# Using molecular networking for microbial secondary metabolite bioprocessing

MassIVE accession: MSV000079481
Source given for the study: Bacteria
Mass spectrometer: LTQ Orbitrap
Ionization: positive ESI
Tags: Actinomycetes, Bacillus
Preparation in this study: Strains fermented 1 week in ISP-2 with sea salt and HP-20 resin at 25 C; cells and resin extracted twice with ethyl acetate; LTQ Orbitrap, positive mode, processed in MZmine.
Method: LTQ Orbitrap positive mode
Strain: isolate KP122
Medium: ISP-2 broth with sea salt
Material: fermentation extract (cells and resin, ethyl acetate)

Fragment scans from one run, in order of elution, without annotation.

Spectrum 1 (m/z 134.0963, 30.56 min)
134.0963:100 106.0651:12 121.0735:2 60.9690:2

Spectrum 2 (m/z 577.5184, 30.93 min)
265.2523:100 247.2412:22 239.2364:17 273.8182:15 284.0768:11 503.4832:11 329.1482:11 448.0074:11 252.0050:9 204.1907:8 266.2564:8 271.7753:7 470.9512:7 272.2224:7

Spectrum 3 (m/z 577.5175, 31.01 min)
265.2518:100 273.8174:59 247.2413:27 239.2366:15 503.4822:13 329.1551:13 284.0778:12 321.2780:12 448.0171:10 199.1179:8 252.0103:8 405.4187:8 319.9506:8 204.1911:7

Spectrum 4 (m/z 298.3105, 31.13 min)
242.2472:100 243.2503:16 273.8173:15 283.2740:3 284.0770:2 204.1903:2 251.9919:2 199.1044:2 77.9259:2 95.0665:1 231.8783:1 232.9059:1 174.1215:1 101.9102:1

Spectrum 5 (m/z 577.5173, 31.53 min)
265.2518:100 273.8172:63 247.2412:19 239.2366:17 284.0769:12 266.2568:10 329.1451:10 503.4805:10 265.8810:9 264.8532:8 414.7180:8 274.2822:8 215.0721:7 385.4068:7

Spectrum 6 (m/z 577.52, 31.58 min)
265.2518:100 273.8175:70 284.0770:14 247.2415:13 239.2361:12 264.1034:11 503.4813:10 251.9917:9 199.1063:9 447.9859:8 460.3292:8 204.1878:8 162.1629:8 373.2166:7

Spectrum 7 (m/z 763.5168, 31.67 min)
507.2763:100 273.8174:63 508.2808:29 763.5151:25 506.2587:21 441.2373:18 645.1270:10 284.0766:10 463.2527:10 448.0055:9 264.1019:9 480.2473:8 334.9738:7 687.8182:7

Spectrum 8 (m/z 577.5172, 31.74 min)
265.2518:100 273.8174:58 247.2419:25 239.2365:16 503.4819:14 284.0773:11 448.0171:8 252.0101:8 547.7548:7 329.1583:7 265.7317:7 265.8031:7 478.3814:7 185.2157:7

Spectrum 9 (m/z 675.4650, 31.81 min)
419.2235:100 273.8174:33 420.2278:14 675.4653:12 375.1977:9 645.1224:8 587.4128:8 284.0763:7 264.1033:6 329.1432:5 204.1864:5 651.8538:5 547.7325:5 251.9940:4

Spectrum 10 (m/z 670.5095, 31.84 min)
283.2621:100 653.4813:91 273.8172:26 654.4830:10 645.1265:6 329.1464:5 284.2678:5 448.0037:4 204.1888:4 284.0764:4 265.7339:4 264.1023:3 651.9227:3 392.1137:3

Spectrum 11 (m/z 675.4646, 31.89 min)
419.2239:100 273.8176:45 420.2267:16 675.4641:12 645.1229:9 284.0775:7 447.9999:7 587.4205:5 264.1025:5 447.8724:5 485.1029:5 375.1982:5 277.0179:4 225.0386:4

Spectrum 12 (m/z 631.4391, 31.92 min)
375.1979:100 273.8174:34 376.2020:11 543.3847:7 284.0764:6 329.1457:6 204.1894:5 264.1038:5 252.0018:5 265.8494:4 599.5200:4 466.7470:4 265.7540:4 280.9781:4

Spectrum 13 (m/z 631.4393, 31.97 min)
375.1980:100 273.8172:35 376.2018:13 543.3865:8 284.0786:6 204.1898:6 265.8687:6 547.7790:5 448.0099:5 329.1518:5 331.1701:4 561.5907:4 264.1028:4 199.1148:4

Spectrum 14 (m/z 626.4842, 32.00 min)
609.4552:100 283.2622:81 610.4572:17 284.2653:9 273.8172:9 284.0776:5 204.1897:5 251.9991:5 447.9990:4 273.0550:4 272.3421:4 373.2450:4 271.8004:4 272.2901:4

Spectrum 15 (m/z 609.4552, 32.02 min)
283.2624:100 273.8172:47 284.0780:9 329.1497:8 252.0043:7 204.1908:7 448.0125:6 334.9593:6 199.1281:5 295.3021:5 578.9673:5 302.9633:5 296.8468:5 318.7476:5

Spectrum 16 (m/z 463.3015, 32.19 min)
403.2805:100 404.2838:21 381.2988:11 273.8164:4 329.1546:3 448.0121:3 272.2952:3 199.1167:3 204.1893:3 273.0499:3 272.3138:3 284.0769:3 305.8647:2 271.9810:2

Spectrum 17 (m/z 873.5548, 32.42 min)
711.4988:100 273.8171:58 712.5013:42 571.3077:16 557.2906:14 645.1298:13 645.3426:13 284.0768:10 448.0027:9 329.1438:8 264.1031:7 753.5067:7 817.1160:7 252.0010:6

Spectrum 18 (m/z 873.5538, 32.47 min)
711.4989:100 273.8173:47 712.5015:34 557.2920:14 264.1033:10 571.3076:10 645.1070:8 631.3259:8 284.0768:8 447.9898:8 645.3409:8 329.1318:7 841.8610:7 265.8988:6

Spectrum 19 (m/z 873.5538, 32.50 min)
711.4991:100 712.5023:41 571.3063:20 557.2922:16 645.1361:12 273.8171:9 284.0786:9 272.2898:8 448.0113:8 713.5074:8 272.2552:8 329.1514:8 271.9135:8 273.0518:8

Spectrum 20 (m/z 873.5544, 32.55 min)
711.4979:100 273.8170:41 712.5016:38 571.3081:15 557.2878:13 645.1235:10 645.3438:8 264.1013:7 265.8690:6 572.3170:6 448.0022:6 755.9936:6 805.7224:6 756.1202:5

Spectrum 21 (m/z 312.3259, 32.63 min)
256.2627:100 273.8171:18 257.2661:16 297.2887:4 284.0774:3 251.9953:3 199.1075:3 264.1024:2 265.7523:2 204.1970:2 265.7652:2 97.9624:2 78.0084:2 284.6889:2

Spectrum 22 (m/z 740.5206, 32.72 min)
697.4745:100 599.4984:67 273.8173:50 698.4779:33 600.5023:30 467.3714:20 645.0893:14 284.0760:9 447.9775:9 264.1027:8 204.1919:7 345.3313:7 199.1021:7 577.5208:7

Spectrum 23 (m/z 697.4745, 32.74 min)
599.4984:100 273.8169:53 600.5007:33 577.5174:14 645.0911:13 251.9874:11 447.9786:10 264.1037:8 329.1286:8 204.1949:8 284.0765:7 199.1010:7 557.8746:6 679.9543:6

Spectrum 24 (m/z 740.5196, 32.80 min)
697.4747:100 599.4993:60 273.8170:43 698.4783:30 600.5021:27 645.1130:9 467.3713:8 284.0762:8 264.1013:7 651.8742:7 577.5190:6 204.1918:6 447.9943:5 616.9523:5

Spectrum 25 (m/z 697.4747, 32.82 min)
599.4984:100 273.8171:50 600.5029:32 577.5161:16 645.0803:14 284.0777:10 447.9719:9 329.1221:9 204.1973:8 251.9824:8 651.8475:7 199.0985:7 660.2850:6 578.5183:6

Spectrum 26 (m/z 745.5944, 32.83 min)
489.3540:100 573.4844:32 490.3566:28 603.5334:27 645.0931:15 273.8182:13 604.5353:11 273.0522:9 447.9782:9 204.1917:8 284.0775:7 329.1277:7 272.3348:7 251.9887:7

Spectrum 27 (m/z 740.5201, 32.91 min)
697.4746:100 599.4987:75 698.4787:36 600.5018:34 467.3712:14 645.0916:11 273.8172:10 204.1921:7 251.9896:7 447.9777:7 329.1263:7 271.3393:7 375.4638:6 284.0773:6

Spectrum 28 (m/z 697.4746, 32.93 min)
599.4979:100 273.8173:49 600.5016:32 645.1055:13 577.5174:10 329.1357:9 447.9904:9 284.0759:8 251.9940:8 199.1067:7 204.1932:7 264.1026:6 618.0554:6 265.8642:5

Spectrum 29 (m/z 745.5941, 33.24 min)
489.3533:100 573.4833:30 273.8172:29 490.3564:20 574.4866:9 551.5034:6 603.5267:6 645.1248:5 329.1488:5 204.1877:5 284.0786:4 199.1137:4 467.3705:4 252.0025:4

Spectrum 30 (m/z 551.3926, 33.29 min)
439.2648:100 327.1402:26 440.2682:20 273.8170:6 328.1433:3 215.0158:2 480.2921:2 298.3465:1 439.9307:1

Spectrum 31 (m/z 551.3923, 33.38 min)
439.2647:100 327.1401:24 440.2682:18 273.8171:4 215.0157:3 328.1435:3 480.2902:2 439.6642:1

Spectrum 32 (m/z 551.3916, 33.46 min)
439.2647:100 327.1402:25 440.2683:18 215.0156:3 328.1436:3 273.8173:3 480.2921:2 439.6634:1

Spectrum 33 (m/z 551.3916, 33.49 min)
439.2649:100 327.1403:24 440.2683:23 328.1437:4 215.0156:3 273.8172:3 441.2709:2 480.2916:1 439.6654:1 440.1974:1 440.2128:1

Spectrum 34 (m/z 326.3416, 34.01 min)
270.2784:100 271.2818:17 273.8172:14 256.2630:13 250.9993:7 311.3041:5 284.0771:3 204.1934:3 251.9972:3 264.1048:2 265.8212:2 199.1081:2 174.9917:2 318.1600:2

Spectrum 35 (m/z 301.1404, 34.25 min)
189.0156:100 273.8177:27 171.0051:22 284.0783:5 199.1240:4 252.0161:4 264.1038:3 204.2007:3 125.9570:3 112.0059:3 118.0267:3 247.7292:3 247.0439:3 119.8871:3

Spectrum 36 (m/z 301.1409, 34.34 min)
189.0160:100 273.8181:32 171.0053:25 264.1036:7 204.1989:6 284.0774:5 199.1299:4 250.8063:3 203.1855:3 286.9716:3 266.0073:3 204.8571:3 106.0850:3 259.1431:3

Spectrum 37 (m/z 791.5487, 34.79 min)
507.2753:100 273.8171:25 791.5440:25 508.2785:21 463.2507:6 703.4934:6 448.0266:5 284.0770:5 645.1620:5 788.7893:3 329.1641:3 651.8962:3 730.2794:3 418.4188:3

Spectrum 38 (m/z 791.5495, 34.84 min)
507.2754:100 273.8168:27 508.2784:23 791.5417:19 463.2483:11 284.0768:5 788.8231:5 703.4901:5 645.1826:4 651.9178:4 264.1032:4 448.0413:4 787.8829:3 265.7861:3

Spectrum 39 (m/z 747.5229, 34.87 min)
463.2493:100 273.8169:22 464.2529:18 747.5184:14 489.3524:12 490.3565:12 419.2224:8 659.4631:7 284.0765:5 645.2000:5 448.0559:5 252.0327:4 573.4838:4 375.1976:4

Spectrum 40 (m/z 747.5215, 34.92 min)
463.2498:100 273.8174:21 464.2536:20 747.5184:15 489.3536:15 490.3562:7 659.4694:7 419.2226:6 645.2047:5 284.0767:4 199.1376:4 448.0585:4 651.8468:3 329.1863:3

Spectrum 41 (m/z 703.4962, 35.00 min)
419.2235:100 273.8174:22 420.2280:18 703.4929:12 615.4429:7 645.1576:5 375.2004:5 204.1984:4 284.0785:4 329.1630:3 252.0143:3 393.2045:3 684.7993:3 265.8917:2

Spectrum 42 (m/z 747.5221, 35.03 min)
463.2497:100 273.8172:63 490.3556:22 464.2540:20 489.3555:14 747.5193:12 645.1677:11 329.1674:10 448.0312:10 284.0767:9 252.0196:9 264.1032:9 574.4852:8 659.4752:8

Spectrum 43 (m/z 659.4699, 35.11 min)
375.1979:100 273.8174:24 376.2014:16 571.4171:6 645.1541:5 572.4165:4 659.4672:4 331.1710:4 264.1045:4 284.0774:4 204.2004:4 448.0286:4 329.1629:3 349.1840:3

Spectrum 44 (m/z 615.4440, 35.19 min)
331.1718:100 273.8177:40 332.1745:14 284.0766:7 204.2025:7 527.3909:6 329.1648:6 448.0254:6 373.2179:5 511.6078:4 265.8101:4 588.0145:4 344.7341:4 584.7172:4

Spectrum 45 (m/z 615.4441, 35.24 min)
331.1718:100 332.1749:12 273.8144:10 273.0488:7 329.1760:7 271.7311:5 252.0239:5 272.2772:5 305.1579:5 272.1632:4 527.3862:4 584.5222:4 273.9174:4 204.2055:4

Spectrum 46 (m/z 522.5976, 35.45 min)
298.3459:100 270.3148:76 273.8173:35 299.3491:23 505.4080:21 463.3019:14 271.3180:12 284.0769:9 252.0197:9 448.0362:8 329.1690:6 296.3307:6 204.1958:5 365.2641:5

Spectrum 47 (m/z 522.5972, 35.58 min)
298.3459:100 270.3148:87 273.8170:58 463.3019:29 299.3493:18 329.1805:12 284.0771:12 252.0273:10 448.0509:9 264.1036:8 224.9506:8 187.0980:7 467.2525:7 439.0046:7

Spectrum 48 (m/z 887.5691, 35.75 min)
725.5145:100 273.8172:42 726.5181:40 571.3075:34 645.3431:14 645.1636:11 448.0292:8 805.7573:7 329.1634:7 572.3108:6 264.1035:6 841.8594:6 869.5549:6 547.7769:6

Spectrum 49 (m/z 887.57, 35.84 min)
725.5143:100 726.5175:39 571.3070:32 273.8171:24 645.3422:14 572.3071:6 284.0779:5 448.0124:5 869.5623:5 329.1537:5 609.2737:5 645.1357:4 646.3470:4 767.5307:4

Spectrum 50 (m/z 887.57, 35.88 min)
725.5141:100 726.5171:45 571.3067:34 273.8171:25 645.3444:16 572.3090:8 727.5197:7 645.1182:6 869.5527:6 448.0000:5 483.2924:4 284.0773:4 767.5303:4 264.1037:4

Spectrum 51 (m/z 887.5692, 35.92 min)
725.5140:100 726.5170:43 571.3054:36 273.8170:24 645.3428:16 572.3101:11 727.5221:8 645.1413:7 869.5542:5 646.3486:5 284.0769:5 591.2624:5 329.1548:4 448.0151:4

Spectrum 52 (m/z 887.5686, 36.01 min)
725.5141:100 726.5175:43 571.3065:31 273.8175:21 645.3425:17 727.5163:8 572.3104:7 869.5540:5 645.1844:5 264.1030:5 646.3470:4 284.0765:4 448.0440:4 870.5551:3

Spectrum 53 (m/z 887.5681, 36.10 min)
725.5143:100 726.5177:46 571.3066:34 273.8174:25 645.3440:14 572.3104:9 727.5228:8 645.1760:6 869.5554:6 448.0388:6 646.3434:5 284.0780:5 591.2563:4 329.1718:4

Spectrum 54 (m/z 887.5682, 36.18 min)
725.5140:100 726.5168:47 571.3065:36 645.3404:18 727.5176:10 645.1709:9 273.8184:9 272.2855:9 272.3135:8 284.0779:8 329.1680:6 273.0487:6 572.3123:6 841.8571:6

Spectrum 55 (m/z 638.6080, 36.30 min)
311.2933:100 283.2621:72 273.8170:25 312.2966:17 284.2649:10 284.0763:4 448.0161:4 252.0077:3 329.1554:3 264.1035:3 340.7554:3 265.7717:3 481.4597:3 250.8527:3

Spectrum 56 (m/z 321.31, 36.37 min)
303.3035:100 273.8172:34 284.0768:6 273.0318:4 252.0033:4 177.1631:3 147.1654:3 91.1042:3 280.9995:3 247.2428:3 146.9528:3 139.0084:3 211.7531:3 252.9460:3

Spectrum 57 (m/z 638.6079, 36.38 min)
311.2935:100 283.2622:69 312.2971:16 284.2654:9 273.8165:6 284.0777:5 273.0502:5 252.0020:4 199.1119:4 329.1444:4 272.8861:4 272.7694:3 204.2046:3 272.2361:3

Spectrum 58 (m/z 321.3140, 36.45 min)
303.3035:100 273.8171:39 264.1028:5 252.0068:5 284.0768:5 266.0298:4 190.1577:4 311.8398:4 181.8050:4 85.9846:4 261.0800:4 284.2747:3 154.8755:3 94.0865:3

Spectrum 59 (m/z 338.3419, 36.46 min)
321.3138:100 303.3036:69 322.3173:32 304.3068:24 268.2625:7 254.2471:5 226.2161:5 284.2941:5 240.2311:5 273.8165:5 163.1475:5 149.1320:5 212.2004:4 177.1632:4

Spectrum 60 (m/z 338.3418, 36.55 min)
321.3143:100 303.3035:65 273.8174:35 322.3177:26 304.3072:19 284.0776:8 240.2314:7 212.2002:6 254.2470:6 264.1036:6 177.1626:5 329.1556:5 284.2949:4 204.1997:4

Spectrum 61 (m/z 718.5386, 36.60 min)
577.5168:100 273.8172:21 645.1489:5 199.1190:4 448.0166:4 329.1565:4 252.0103:4 284.0775:4 204.1987:3 616.9243:3 537.4149:3 357.0131:2 302.2954:2 418.4070:2

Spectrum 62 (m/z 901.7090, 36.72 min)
645.4678:100 273.8172:36 646.4712:32 351.2128:15 284.0764:7 645.1655:6 616.8764:5 264.1035:5 547.7446:5 651.8674:5 644.4561:5 301.1500:4 841.8569:4 801.6201:4

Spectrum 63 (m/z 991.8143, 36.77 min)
507.4005:100 273.8204:35 973.7146:15 273.8080:10 645.1367:9 284.0774:8 448.0173:6 329.1547:5 620.8565:4 712.1039:4 447.9843:4 413.4445:4 867.3862:4 645.1841:4

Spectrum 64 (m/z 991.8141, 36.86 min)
507.4002:100 273.8172:22 973.8684:14 645.0839:4 447.9709:4 264.1028:4 329.1230:4 905.5468:3 284.0773:3 753.1768:3 788.8339:3 642.6249:3 817.1326:3 536.8737:3

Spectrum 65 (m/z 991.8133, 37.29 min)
507.4000:100 273.8170:22 973.8023:13 645.1200:4 329.1437:3 284.0780:3 265.8580:3 447.9978:3 562.8149:2 265.7634:2 709.4343:2 353.8980:2 788.7795:2 442.0188:2

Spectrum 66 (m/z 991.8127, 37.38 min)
507.3990:100 273.8168:41 973.7744:17 973.8774:10 645.1395:8 448.0140:8 264.1018:7 284.0772:5 329.1528:5 506.5599:5 889.4879:4 341.8324:4 507.0735:4 531.0961:4

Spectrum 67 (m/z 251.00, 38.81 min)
174.9921:100 98.9842:74 204.2115:3 247.7201:2 242.2466:2 164.0905:2 195.9556:2 205.2266:2 188.0249:2 169.9041:2 175.0481:2 87.9504:2 209.7726:2 214.2405:2

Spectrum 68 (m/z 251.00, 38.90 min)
174.9923:100 98.9844:70 204.2081:4 199.1249:3 99.0269:3 171.1823:2 114.9293:2 123.8551:2 186.1154:2 69.9851:2 220.8273:2 170.9545:2 81.0225:2 70.0482:2

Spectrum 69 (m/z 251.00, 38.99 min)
174.9920:100 98.9842:76 204.2084:4 199.1296:3 112.9418:2 221.8974:2 166.0179:2 73.9203:2 241.9926:2 87.0366:2 169.8683:2 73.8978:2 63.0816:2 115.8509:2

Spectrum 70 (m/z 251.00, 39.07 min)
174.9922:100 98.9843:78 204.2097:3 58.0010:2 119.8736:2 193.0029:2 75.9806:2 59.0779:2 237.2515:2 63.9398:2 62.9546:2 139.0843:2

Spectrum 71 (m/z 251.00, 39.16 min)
174.9922:100 98.9843:77 204.2100:4 193.0030:2 247.7590:2 124.1491:2 60.9373:2

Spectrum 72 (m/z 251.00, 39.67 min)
174.9921:100 98.9843:81 204.2063:3 199.1266:2 151.0606:2 116.1430:2 186.1430:2 157.8743:2 221.0424:2 158.8170:2 228.8176:2 66.0816:2 207.0859:2 178.9617:2

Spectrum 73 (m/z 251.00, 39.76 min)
174.9922:100 98.9843:77 204.2107:3 199.1130:2 199.1254:2 122.9498:2 143.8879:2 137.8734:2 217.9184:2 68.0594:2 105.8587:2 99.0147:2 176.1380:2 248.0706:2

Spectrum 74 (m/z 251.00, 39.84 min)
174.9922:100 98.9843:71 204.2066:3 199.1139:2 193.0023:2 216.0191:2 211.0264:2 238.9166:2 124.8870:2 57.0033:2 199.1242:1 237.2998:1 79.0038:1

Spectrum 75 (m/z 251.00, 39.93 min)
174.9921:100 98.9843:69 193.0029:2 204.2084:2 181.2112:2 199.1006:2 140.0104:2 76.0879:2 92.9012:2 204.2374:1 105.1375:1

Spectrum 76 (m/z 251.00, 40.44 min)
174.9921:100 98.9843:76 204.2099:2 193.0030:2 122.0651:2 108.8769:2 109.0294:2 55.9619:1 172.2156:1 104.9305:1 162.0582:1

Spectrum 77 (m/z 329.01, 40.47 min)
252.9971:100 251.0001:52 174.9922:32 176.9891:16 98.9843:11 252.0030:9 273.8176:7 253.1714:1 284.0766:1 264.1044:1

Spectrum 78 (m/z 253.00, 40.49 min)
98.9843:100 174.9923:73 176.9891:71 175.9948:7 204.2114:5 81.0734:4 196.0653:3 77.0241:3 199.1072:3 69.9571:3 180.9118:3 220.2748:3 184.0123:3 241.1276:3

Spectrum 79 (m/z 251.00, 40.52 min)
174.9920:100 98.9842:82 216.0184:3 199.1137:3 193.0023:3 234.0111:2 58.9003:2 69.0992:2 68.9784:2 100.0675:2 130.0660:2 57.9984:2 57.0850:2

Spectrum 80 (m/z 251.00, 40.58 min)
174.9921:100 98.9843:67 216.0184:2 204.2048:2 116.9949:2 186.0506:2 93.0226:2 180.9140:2 111.9616:2 55.9237:2 85.0729:1 120.1182:1 97.0471:1 133.1636:1

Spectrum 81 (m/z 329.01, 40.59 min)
252.9970:100 251.0000:53 174.9921:30 176.9890:16 98.9842:14 273.8176:7 252.0033:7 253.1710:1 264.1038:1 252.8226:1 252.9391:1

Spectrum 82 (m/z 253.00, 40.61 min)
98.9842:100 174.9921:69 176.9890:63 204.2089:5 175.9954:5 199.1192:4 81.8683:3 220.0826:3 151.9451:3 227.9813:3 116.9347:3 118.9603:3 191.7792:3 120.1294:3

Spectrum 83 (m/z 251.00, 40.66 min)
174.9921:100 98.9843:71 199.1124:3 193.0018:2 99.0269:2 216.0179:2 204.2094:2 77.9374:1 78.0026:1 114.1395:1 126.8776:1 58.9784:1

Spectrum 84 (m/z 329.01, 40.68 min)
252.9970:100 251.0001:54 174.9921:34 176.9890:17 98.9843:14 252.0032:9 273.8177:7 284.0787:1 175.9953:1 253.1709:1 294.0235:1

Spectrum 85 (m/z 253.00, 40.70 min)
98.9843:100 174.9922:64 176.9892:64 199.1160:4 204.2082:3 163.1695:3 70.9939:3 95.9103:3 129.0359:3 144.1898:3 228.8335:3 165.8015:3 206.0939:3 239.1208:3

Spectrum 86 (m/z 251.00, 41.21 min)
174.9921:100 98.9842:77 204.2058:2 116.9948:2 199.1307:2 175.0933:2 208.2630:2 146.0842:2 126.9783:1 120.9162:1 184.8675:1 246.1866:1 231.2683:1 209.9579:1

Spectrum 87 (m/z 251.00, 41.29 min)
174.9922:100 98.9843:73 204.2047:2 116.9952:2 233.1135:2 175.2270:2 233.7846:1 109.1485:1 58.9183:1 109.0519:1 208.1613:1 153.9660:1 66.9290:1

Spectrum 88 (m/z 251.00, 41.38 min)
174.9921:100 98.9843:73 216.0186:2 204.2048:2 163.0586:2 140.8138:2 164.0440:2 205.8905:2 152.8929:1 130.9698:1 114.8421:1 204.1348:1 132.9568:1 125.8801:1

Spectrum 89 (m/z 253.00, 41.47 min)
98.9843:100 176.9891:69 174.9921:65 175.9949:5 204.2082:4 179.1884:3 199.1300:3 144.8176:3 201.9817:3 101.0842:3 78.0611:3 124.8712:3 141.0630:3 85.9713:2

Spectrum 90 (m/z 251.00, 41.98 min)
174.9922:100 98.9843:68 193.0022:3 216.0174:2 61.9423:2 126.8792:2 234.2012:2 227.2220:1 99.9082:1 244.7994:1 174.8909:1 109.0109:1 147.0600:1 208.9092:1

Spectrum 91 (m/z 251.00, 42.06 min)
174.9921:100 98.9843:74 204.2063:2 216.0176:2 69.0753:2 143.0641:2 145.8285:2 87.0382:2 66.9873:1 237.0850:1 169.9349:1 116.1226:1 200.2474:1 174.9111:1
